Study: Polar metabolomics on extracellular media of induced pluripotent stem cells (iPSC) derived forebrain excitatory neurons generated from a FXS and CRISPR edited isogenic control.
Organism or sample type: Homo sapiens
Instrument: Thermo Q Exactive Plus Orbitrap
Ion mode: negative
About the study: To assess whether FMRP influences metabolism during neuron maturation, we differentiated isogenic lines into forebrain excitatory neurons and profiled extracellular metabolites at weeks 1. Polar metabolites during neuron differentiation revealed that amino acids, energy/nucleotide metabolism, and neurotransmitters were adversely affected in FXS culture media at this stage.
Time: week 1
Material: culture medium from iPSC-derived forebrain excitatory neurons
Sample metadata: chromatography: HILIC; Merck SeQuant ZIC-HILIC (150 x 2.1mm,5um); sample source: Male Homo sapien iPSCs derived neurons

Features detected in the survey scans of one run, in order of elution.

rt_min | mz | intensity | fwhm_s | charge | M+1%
8.74 | 352.068 | 3.2e4 | 9 | - | -
8.74 | 216.067 | 2.9e4 | 7 | - | -
8.74 | 233.036 | 2.8e4 | 10 | - | -
8.74 | 380.066 | 3.1e4 | 12 | - | -
8.76 | 72.008 | 2.3e5 | 19 | - | -
8.76 | 278.001 | 1.9e5 | 19 | - | -
8.76 | 144.027 | 1.6e5 | 19 | - | -
8.76 | 217.063 | 1.1e5 | 12 | - | -
8.76 | 253.042 | 1.0e5 | 14 | - | -
8.76 | 253.029 | 5.7e4 | 16 | - | -
8.76 | 269.007 | 5.0e4 | 16 | - | -
8.76 | 235.067 | 4.2e4 | 12 | - | -
8.76 | 336.090 | 3.8e4 | 10 | 1 | 21
8.76 | 285.987 | 3.7e4 | 16 | - | -
8.76 | 77.027 | 3.4e4 | 12 | - | -
8.76 | 180.066 | 3.0e4 | 22 | - | -
8.77 | 315.123 | 3.9e4 | 14 | - | -
8.78 | 108.041 | 1.2e5 | 14 | - | -
8.78 | 106.068 | 7.0e4 | 13 | - | -
8.78 | 218.068 | 3.9e4 | 28 | - | -
8.81 | 356.099 | 9.7e4 | 12 | 1 | 14
8.81 | 159.992 | 9.2e4 | 23 | - | -
8.81 | 146.965 | 5.4e4 | 39 | - | -
8.81 | 275.024 | 4.9e4 | 16 | - | -
8.81 | 317.020 | 3.8e4 | 17 | - | -
8.81 | 170.081 | 3.7e4 | 23 | - | -
8.81 | 144.044 | 3.1e4 | 19 | - | -
8.81 | 219.175 | 2.9e4 | 9 | - | -
8.83 | 154.068 | 5.9e4 | 7 | - | -
8.83 | 281.074 | 3.2e4 | 23 | - | -
8.86 | 136.042 | 2.1e5 | 6 | - | -
8.86 | 144.014 | 8.2e4 | 23 | - | -
8.86 | 199.985 | 5.5e4 | 26 | - | -
8.86 | 264.073 | 5.3e4 | 12 | - | -
8.86 | 231.981 | 4.0e4 | 21 | - | -
8.86 | 188.093 | 2.8e4 | 6 | - | -
8.88 | 137.046 | 4.0e4 | 12 | - | -
8.88 | 80.010 | 3.0e4 | 12 | - | -
8.91 | 131.081 | 3.5e4 | 12 | - | -
8.91 | 102.018 | 3.3e4 | 52 | - | -
8.93 | 91.049 | 4.5e4 | 13 | - | -
8.93 | 158.025 | 3.4e4 | 10 | - | -
8.93 | 78.966 | 3.2e4 | 36 | - | -
8.93 | 78.958 | 3.2e4 | 31 | - | -
8.95 | 132.029 | 8.2e4 | 13 | - | -
8.95 | 282.009 | 3.8e4 | 25 | - | -
8.95 | 139.006 | 3.5e4 | 45 | - | -
8.95 | 112.984 | 2.9e4 | 9 | - | -
8.98 | 216.036 | 7.4e4 | 31 | - | -
8.98 | 220.101 | 3.5e4 | 7 | - | -
9.00 | 74.992 | 1.1e5 | 69 | - | -
9.05 | 90.932 | 4.5e4 | 42 | - | -
9.08 | 154.946 | 1.6e5 | 31 | - | -
9.08 | 194.905 | 7.0e4 | 44 | - | -
9.08 | 194.042 | 3.7e4 | 22 | - | -
9.10 | 162.959 | 1.1e5 | 28 | - | -
9.10 | 185.046 | 4.6e4 | 20 | - | -
9.10 | 149.035 | 4.4e4 | 10 | - | -
9.10 | 108.032 | 4.1e4 | 6 | - | -
9.10 | 220.083 | 3.2e4 | 22 | - | -
9.10 | 126.030 | 2.9e4 | 9 | - | -
9.12 | 192.051 | 8.4e4 | 48 | - | -
9.12 | 316.065 | 6.0e4 | 12 | 1 | 8
9.12 | 158.071 | 5.7e4 | 35 | - | -
9.12 | 210.019 | 5.0e4 | 32 | - | -
9.12 | 77.968 | 4.9e4 | 98 | - | -
9.12 | 148.961 | 3.9e4 | 28 | - | -
9.12 | 215.093 | 3.7e4 | 20 | - | -
9.12 | 117.045 | 3.7e4 | 20 | - | -
9.12 | 234.035 | 3.5e4 | 26 | - | -
9.15 | 94.003 | 1.4e5 | 12 | - | -
9.15 | 180.957 | 6.2e4 | 26 | - | -
9.15 | 232.083 | 6.1e4 | 16 | 1 | 6
9.15 | 104.024 | 5.9e4 | 12 | - | -
9.15 | 76.003 | 5.7e4 | 12 | - | -
9.15 | 230.104 | 5.6e4 | 16 | - | -
9.15 | 118.003 | 4.9e4 | 26 | - | -
9.15 | 153.030 | 4.5e4 | 57 | - | -
9.15 | 201.089 | 4.2e4 | 12 | - | -
9.15 | 126.019 | 4.2e4 | 15 | - | -
9.15 | 146.046 | 4.0e4 | 15 | - | -
9.15 | 123.030 | 4.0e4 | 10 | - | -
9.15 | 100.003 | 3.9e4 | 17 | - | -
9.15 | 174.954 | 3.8e4 | 17 | - | -
9.15 | 227.068 | 3.2e4 | 7 | - | -
9.17 | 140.977 | 3.0e4 | 26 | - | -
9.20 | 117.018 | 1.4e5 | 16 | - | -
9.20 | 156.942 | 1.0e5 | 28 | - | -
9.20 | 190.017 | 9.7e4 | 25 | - | -
9.20 | 134.071 | 8.9e4 | 6 | - | -
9.20 | 173.957 | 5.4e4 | 33 | - | -
9.20 | 223.073 | 5.4e4 | 6 | - | -
9.20 | 149.054 | 4.9e4 | 12 | - | -
9.20 | 122.966 | 4.7e4 | 35 | - | -
9.20 | 222.915 | 4.5e4 | 24 | - | -
9.20 | 140.965 | 4.5e4 | 25 | - | -
9.20 | 197.082 | 3.9e4 | 29 | - | -
9.20 | 232.924 | 3.7e4 | 45 | - | -
9.20 | 113.043 | 3.7e4 | 20 | - | -
9.20 | 250.012 | 3.6e4 | 25 | - | -
9.20 | 139.014 | 3.4e4 | 12 | - | -
9.20 | 227.105 | 3.2e4 | 12 | - | -
9.20 | 202.945 | 2.8e4 | 10 | - | -
9.22 | 155.035 | 6.6e4 | 35 | - | -
9.22 | 228.932 | 6.6e4 | 24 | - | -
9.22 | 140.045 | 5.8e4 | 15 | - | -
9.22 | 137.046 | 5.0e4 | 15 | - | -
9.22 | 217.072 | 4.5e4 | 28 | - | -
9.22 | 196.935 | 4.3e4 | 26 | - | -
9.22 | 188.954 | 4.0e4 | 16 | - | -
9.22 | 213.186 | 3.4e4 | 16 | - | -
9.22 | 262.908 | 3.4e4 | 24 | - | -
9.22 | 296.038 | 3.3e4 | 19 | - | -
9.22 | 238.870 | 3.3e4 | 16 | - | -
9.22 | 246.930 | 3.1e4 | 22 | - | -
9.22 | 172.070 | 3.0e4 | 47 | - | -
9.22 | 168.049 | 2.9e4 | 12 | - | -
9.25 | 165.077 | 5.6e4 | 22 | - | -
9.25 | 203.057 | 4.9e4 | 29 | - | -
9.25 | 158.054 | 4.0e4 | 10 | - | -
9.25 | 190.062 | 3.4e4 | 19 | - | -
9.25 | 136.039 | 2.9e4 | 10 | - | -
9.27 | 116.927 | 1.4e5 | 32 | - | -
9.27 | 220.101 | 3.9e4 | 3 | - | -
9.29 | 240.871 | 3.8e4 | 31 | - | -
9.29 | 165.074 | 3.1e4 | 80 | - | -
9.29 | 237.871 | 2.9e4 | 32 | - | -
9.32 | 163.039 | 3.1e4 | 10 | - | -
9.32 | 260.999 | 3.3e4 | 12 | - | -
9.34 | 72.992 | 2.0e5 | 7 | - | -
9.34 | 392.132 | 1.4e5 | 10 | - | -
9.34 | 112.984 | 3.7e4 | 26 | - | -
9.37 | 278.013 | 1.5e5 | 9 | 1 | 9
9.37 | 158.126 | 4.2e4 | 57 | - | -
9.37 | 168.975 | 3.7e4 | 10 | - | -
9.37 | 370.087 | 9.2e4 | 9 | 1 | 16
9.37 | 406.903 | 4.4e4 | 7 | 1 | 11
9.39 | 71.012 | 1.3e5 | 7 | - | -
9.39 | 94.003 | 6.1e4 | 13 | - | -
9.39 | 104.024 | 4.6e4 | 7 | - | -
9.39 | 162.030 | 4.0e4 | 7 | - | -
9.39 | 115.014 | 3.6e4 | 9 | - | -
9.39 | 149.054 | 3.4e4 | 9 | - | -
9.39 | 180.077 | 3.1e4 | 6 | - | -
9.41 | 117.020 | 6.5e4 | 12 | - | -
9.41 | 177.041 | 4.9e4 | 32 | - | -
9.41 | 120.011 | 4.4e4 | 13 | - | -
9.41 | 193.020 | 3.7e4 | 7 | - | -
9.41 | 190.062 | 3.4e4 | 7 | - | -
9.41 | 176.057 | 3.4e4 | 13 | - | -
9.41 | 215.093 | 3.3e4 | 10 | - | -
9.44 | 321.094 | 9.9e4 | 12 | 1 | 11
9.44 | 247.031 | 7.0e4 | 12 | - | -
9.44 | 455.042 | 4.6e4 | 10 | 1 | 14
9.44 | 164.065 | 2.9e4 | 22 | - | -
9.46 | 71.012 | 2.2e5 | 4 | - | -
9.46 | 193.042 | 1.5e5 | 7 | - | -
9.49 | 98.035 | 4.1e4 | 12 | - | -
9.49 | 76.003 | 3.5e4 | 12 | - | -
9.51 | 193.119 | 8.1e4 | 6 | - | -
9.51 | 256.031 | 4.0e4 | 10 | - | -
9.54 | 193.043 | 2.5e5 | 20 | - | -
9.54 | 193.023 | 1.4e5 | 12 | - | -
9.54 | 307.151 | 1.1e5 | 14 | 1 | 13
9.54 | 193.019 | 8.3e4 | 15 | - | -
9.54 | 119.034 | 6.5e4 | 28 | - | -
9.54 | 219.175 | 2.9e4 | 22 | - | -
9.56 | 604.093 | 1.9e5 | 20 | 1 | 51
9.56 | 841.111 | 1.5e5 | 23 | - | -
9.56 | 638.040 | 4.9e4 | 20 | - | -
9.56 | 163.039 | 3.8e4 | 44 | - | -
9.56 | 411.036 | 3.7e4 | 24 | - | -
9.56 | 140.011 | 3.6e4 | 16 | - | -
9.56 | 213.186 | 3.2e4 | 10 | - | -
9.56 | 167.001 | 2.9e4 | 7 | - | -
9.58 | 87.007 | 1.9e5 | 7 | - | -
9.58 | 129.018 | 1.3e5 | 28 | - | -
9.58 | 176.027 | 1.2e5 | 22 | - | -
9.58 | 835.094 | 1.0e5 | 20 | 1 | 34
9.58 | 142.040 | 6.9e4 | 42 | - | -
9.58 | 637.041 | 5.0e4 | 20 | - | -
9.58 | 194.034 | 4.8e4 | 9 | - | -
9.58 | 139.006 | 4.6e4 | 22 | - | -
9.58 | 117.045 | 3.2e4 | 7 | - | -
9.58 | 430.037 | 3.1e4 | 16 | - | -
9.58 | 227.105 | 3.0e4 | 8 | - | -
9.61 | 95.013 | 2.4e5 | 20 | - | -
9.61 | 73.028 | 2.3e5 | 28 | - | -
9.61 | 114.027 | 2.1e5 | 23 | - | -
9.61 | 115.002 | 1.4e5 | 12 | - | -
9.61 | 196.042 | 5.7e4 | 22 | - | -
9.61 | 136.039 | 3.1e4 | 23 | - | -
9.61 | 147.055 | 2.9e4 | 9 | - | -
9.63 | 429.034 | 1.7e5 | 17 | - | -
9.63 | 135.030 | 9.5e4 | 16 | - | -
9.63 | 411.024 | 7.5e4 | 13 | 1 | 16
9.63 | 176.046 | 7.1e4 | 13 | - | -
9.63 | 819.117 | 6.9e4 | 17 | 1 | 44
9.63 | 185.046 | 5.9e4 | 16 | - | -
9.63 | 176.057 | 5.4e4 | 36 | - | -
9.63 | 223.073 | 5.1e4 | 6 | - | -
9.63 | 296.013 | 5.1e4 | 28 | - | -
9.63 | 211.046 | 4.9e4 | 15 | - | -
9.63 | 149.035 | 4.9e4 | 23 | - | -
9.63 | 215.068 | 4.3e4 | 6 | - | -
9.63 | 265.148 | 3.2e4 | 25 | - | -
9.63 | 234.991 | 3.0e4 | 17 | - | -
9.63 | 186.066 | 2.9e4 | 13 | - | -
9.63 | 248.079 | 2.8e4 | 7 | - | -
9.66 | 619.068 | 2.3e5 | 20 | 1 | 22
9.66 | 99.007 | 1.3e5 | 28 | - | -
9.66 | 292.961 | 1.1e5 | 22 | 1 | 16
9.66 | 145.013 | 8.3e4 | 28 | - | -
9.66 | 193.051 | 7.6e4 | 19 | - | -
9.66 | 212.949 | 6.4e4 | 22 | - | -
9.66 | 425.035 | 5.5e4 | 23 | - | -
9.66 | 842.113 | 4.6e4 | 22 | - | -
9.66 | 404.123 | 4.2e4 | 28 | - | -
9.66 | 218.104 | 3.2e4 | 15 | - | -
9.66 | 505.212 | 3.0e4 | 17 | - | -
9.66 | 450.994 | 7.8e4 | 18 | 1 | 11
9.68 | 411.065 | 1.2e5 | 29 | - | -
9.68 | 192.948 | 1.1e5 | 10 | - | -
9.68 | 193.047 | 1.1e5 | 6 | - | -
9.68 | 83.012 | 6.7e4 | 26 | - | -
9.68 | 102.026 | 5.5e4 | 17 | - | -
9.68 | 220.084 | 3.9e4 | 4 | - | -
9.68 | 104.006 | 3.4e4 | 23 | - | -
9.68 | 413.075 | 3.1e4 | 19 | - | -
9.69 | 391.050 | 4.3e4 | 24 | - | -
9.69 | 330.095 | 3.2e4 | 15 | - | -
9.71 | 182.996 | 2.3e5 | 13 | - | -
9.71 | 297.009 | 1.9e5 | 29 | - | -
9.71 | 115.002 | 1.9e5 | 6 | - | -
9.71 | 193.058 | 8.7e4 | 12 | - | -
9.71 | 158.017 | 3.9e4 | 23 | - | -
9.73 | 154.995 | 9.5e4 | 38 | - | -
9.73 | 134.071 | 8.6e4 | 15 | - | -
9.73 | 199.073 | 7.2e4 | 23 | - | -
9.73 | 193.020 | 6.8e4 | 6 | - | -
9.73 | 143.035 | 6.8e4 | 17 | - | -
9.73 | 103.039 | 6.6e4 | 31 | - | -
9.73 | 191.019 | 5.7e4 | 23 | - | -
9.73 | 170.046 | 5.6e4 | 17 | - | -
9.73 | 148.062 | 5.4e4 | 16 | - | -
9.73 | 115.029 | 4.4e4 | 7 | - | -
9.73 | 90.026 | 4.2e4 | 35 | - | -
9.73 | 100.003 | 3.9e4 | 6 | - | -
9.73 | 187.073 | 3.5e4 | 6 | - | -
9.73 | 200.173 | 3.5e4 | 94 | - | -
9.73 | 227.105 | 3.4e4 | 7 | - | -
9.73 | 95.060 | 2.8e4 | 7 | - | -
9.75 | 374.987 | 8.6e4 | 28 | - | -
9.75 | 111.008 | 6.2e4 | 31 | - | -
9.75 | 137.046 | 5.0e4 | 6 | - | -
9.75 | 104.024 | 4.0e4 | 10 | - | -
9.75 | 180.077 | 3.6e4 | 10 | - | -
9.75 | 215.093 | 3.1e4 | 15 | - | -
9.75 | 160.070 | 2.9e4 | 6 | - | -
9.78 | 215.017 | 8.8e4 | 38 | - | -
9.78 | 94.003 | 8.5e4 | 10 | - | -
9.78 | 140.045 | 5.1e4 | 13 | - | -
9.80 | 193.044 | 1.7e5 | 7 | - | -
9.80 | 280.068 | 1.3e5 | 10 | 1 | 13
9.80 | 381.085 | 4.5e4 | 9 | 1 | 13
9.80 | 408.970 | 3.8e4 | 8 | - | -
9.80 | 219.175 | 3.0e4 | 16 | - | -
9.85 | 154.983 | 4.7e4 | 36 | - | -
9.85 | 112.984 | 3.9e4 | 22 | - | -
9.85 | 312.995 | 3.3e4 | 14 | - | -
9.86 | 370.087 | 6.9e4 | 9 | - | -
9.86 | 349.039 | 3.7e4 | 23 | - | -
9.88 | 278.013 | 1.6e5 | 7 | 1 | 8
9.88 | 168.975 | 4.0e4 | 9 | - | -
9.88 | 192.051 | 3.3e4 | 29 | - | -
9.88 | 125.023 | 3.3e4 | 19 | - | -
9.88 | 490.178 | 3.1e4 | 9 | 1 | 18
9.90 | 201.037 | 3.9e4 | 6 | - | -
9.92 | 128.034 | 2.2e5 | 234 | - | -
9.92 | 100.003 | 3.3e4 | 12 | - | -
9.95 | 94.003 | 7.1e4 | 7 | - | -
9.95 | 134.071 | 5.9e4 | 9 | - | -
9.95 | 140.045 | 4.9e4 | 7 | - | -
9.95 | 94.040 | 4.5e4 | 7 | - | -
9.95 | 104.024 | 3.8e4 | 7 | - | -
9.95 | 137.046 | 3.5e4 | 7 | - | -
9.95 | 98.035 | 3.3e4 | 7 | - | -
9.95 | 79.029 | 3.1e4 | 7 | - | -
9.95 | 206.046 | 3.0e4 | 30 | - | -
9.97 | 228.990 | 3.0e4 | 20 | - | -
10.00 | 121.028 | 2.0e5 | 45 | - | -
10.00 | 176.043 | 1.2e5 | 51 | - | -
10.00 | 155.058 | 2.9e4 | 14 | - | -
10.02 | 246.930 | 4.4e4 | 52 | 1 | 7
10.04 | 155.065 | 1.4e5 | 38 | - | -
10.04 | 162.959 | 1.3e5 | 57 | - | -
10.04 | 77.968 | 4.6e4 | 74 | - | -
10.04 | 197.082 | 3.1e4 | 10 | - | -
10.04 | 158.054 | 3.1e4 | 9 | - | -
10.04 | 102.018 | 3.0e4 | 7 | - | -
10.07 | 169.097 | 1.7e5 | 57 | - | -
10.07 | 196.935 | 5.2e4 | 57 | - | -
10.07 | 216.036 | 4.3e4 | 38 | - | -
10.07 | 160.081 | 3.1e4 | 12 | - | -
10.07 | 221.104 | 3.0e4 | 14 | - | -
10.09 | 140.965 | 5.6e4 | 58 | - | -
10.09 | 110.071 | 5.2e4 | 23 | - | -
10.09 | 215.115 | 3.8e4 | 10 | - | -
10.12 | 117.019 | 1.1e5 | 6 | - | -
10.12 | 158.035 | 9.1e4 | 10 | - | -
10.12 | 162.078 | 7.1e4 | 7 | - | -
10.12 | 165.091 | 6.7e4 | 70 | - | -
10.12 | 93.045 | 5.6e4 | 60 | - | -
10.12 | 252.101 | 5.1e4 | 39 | - | -
10.12 | 217.073 | 4.6e4 | 9 | - | -
10.12 | 215.093 | 4.0e4 | 22 | - | -
10.12 | 190.062 | 4.0e4 | 16 | - | -
10.12 | 217.109 | 4.0e4 | 23 | - | -
10.12 | 188.093 | 3.8e4 | 14 | - | -
10.12 | 218.104 | 3.6e4 | 10 | - | -
10.12 | 153.030 | 3.6e4 | 10 | - | -
10.12 | 168.041 | 3.5e4 | 6 | - | -
10.12 | 149.035 | 3.4e4 | 10 | - | -
10.12 | 84.019 | 3.4e4 | 12 | - | -
10.12 | 227.105 | 3.4e4 | 12 | - | -
10.12 | 147.055 | 3.3e4 | 7 | - | -
10.12 | 98.035 | 3.2e4 | 7 | - | -
10.12 | 220.084 | 3.2e4 | 4 | - | -
10.12 | 115.029 | 3.2e4 | 10 | - | -
10.12 | 215.057 | 3.1e4 | 7 | - | -
10.12 | 164.065 | 3.0e4 | 17 | - | -
10.12 | 186.067 | 2.8e4 | 14 | - | -
10.12 | 227.068 | 2.8e4 | 9 | - | -
10.14 | 335.158 | 1.3e5 | 13 | 1 | 16
10.14 | 187.108 | 5.4e4 | 14 | - | -
10.14 | 152.001 | 4.4e4 | 28 | - | -
10.14 | 211.097 | 4.1e4 | 64 | - | -
10.14 | 165.040 | 3.6e4 | 39 | - | -
10.14 | 140.977 | 3.4e4 | 26 | - | -
10.17 | 263.125 | 2.4e5 | 13 | 1 | 16
10.19 | 307.151 | 1.8e5 | 13 | 1 | 13
10.21 | 251.097 | 1.6e5 | 26 | - | -
10.21 | 74.992 | 1.4e5 | 32 | - | -
10.21 | 233.087 | 1.1e5 | 35 | - | -
10.21 | 228.932 | 7.5e4 | 53 | - | -
10.21 | 122.975 | 4.5e4 | 28 | - | -
10.24 | 154.946 | 1.4e5 | 58 | - | -
10.24 | 122.966 | 5.5e4 | 58 | - | -
10.24 | 156.066 | 4.2e4 | 30 | - | -
10.24 | 94.040 | 3.1e4 | 6 | - | -
10.24 | 90.026 | 3.1e4 | 10 | - | -
10.26 | 118.050 | 1.8e5 | 13 | - | -
10.26 | 283.104 | 3.6e4 | 21 | - | -
10.26 | 168.049 | 3.0e4 | 13 | - | -
10.26 | 139.006 | 2.9e4 | 20 | - | -
10.29 | 239.040 | 4.6e4 | 33 | - | -
10.31 | 232.084 | 5.2e4 | 7 | - | -
10.31 | 224.094 | 5.1e4 | 9 | - | -
10.31 | 148.070 | 3.1e4 | 9 | - | -
10.33 | 425.081 | 1.1e5 | 13 | 1 | 14
10.33 | 155.035 | 7.6e4 | 10 | - | -
10.33 | 142.040 | 6.9e4 | 9 | - | -
10.33 | 239.105 | 6.7e4 | 7 | - | -
10.33 | 191.093 | 6.2e4 | 31 | - | -
10.33 | 215.093 | 4.8e4 | 22 | - | -
10.33 | 177.041 | 4.8e4 | 48 | - | -
10.33 | 147.055 | 4.6e4 | 12 | - | -
10.33 | 217.073 | 4.1e4 | 15 | - | -
10.33 | 181.051 | 3.7e4 | 6 | - | -
10.33 | 189.041 | 3.4e4 | 29 | - | -
10.33 | 197.082 | 3.3e4 | 6 | - | -
10.33 | 303.090 | 3.0e4 | 22 | - | -
10.36 | 74.992 | 1.5e5 | 25 | - | -
10.36 | 212.057 | 4.9e4 | 13 | - | -
10.36 | 185.154 | 4.8e4 | 136 | - | -
10.36 | 153.030 | 4.7e4 | 7 | - | -
10.36 | 115.029 | 4.4e4 | 10 | - | -
10.36 | 146.046 | 4.3e4 | 6 | - | -
10.36 | 106.980 | 4.2e4 | 61 | - | -
10.36 | 137.046 | 4.1e4 | 25 | - | -
10.36 | 186.067 | 3.3e4 | 6 | - | -
10.36 | 192.077 | 3.3e4 | 6 | - | -
10.36 | 199.098 | 2.9e4 | 6 | - | -
10.36 | 278.116 | 2.9e4 | 9 | - | -
10.38 | 281.151 | 3.7e4 | 62 | - | -
10.41 | 151.039 | 4.0e4 | 57 | - | -
10.41 | 167.107 | 3.3e4 | 29 | - | -
10.43 | 462.115 | 3.6e4 | 12 | - | -
10.46 | 219.562 | 1.6e5 | 15 | 2 | 26
10.46 | 156.942 | 1.2e5 | 58 | - | -
10.48 | 440.133 | 2.5e5 | 12 | 1 | 20
10.48 | 199.969 | 1.5e5 | 15 | - | -
10.48 | 229.084 | 6.9e4 | 12 | - | -
10.48 | 187.073 | 4.9e4 | 15 | - | -
10.48 | 160.070 | 4.5e4 | 13 | - | -
10.48 | 266.116 | 4.0e4 | 10 | - | -
10.48 | 182.056 | 3.7e4 | 12 | - | -
10.48 | 165.041 | 3.3e4 | 10 | - | -
10.48 | 239.068 | 3.2e4 | 13 | - | -
10.48 | 174.041 | 3.1e4 | 28 | - | -
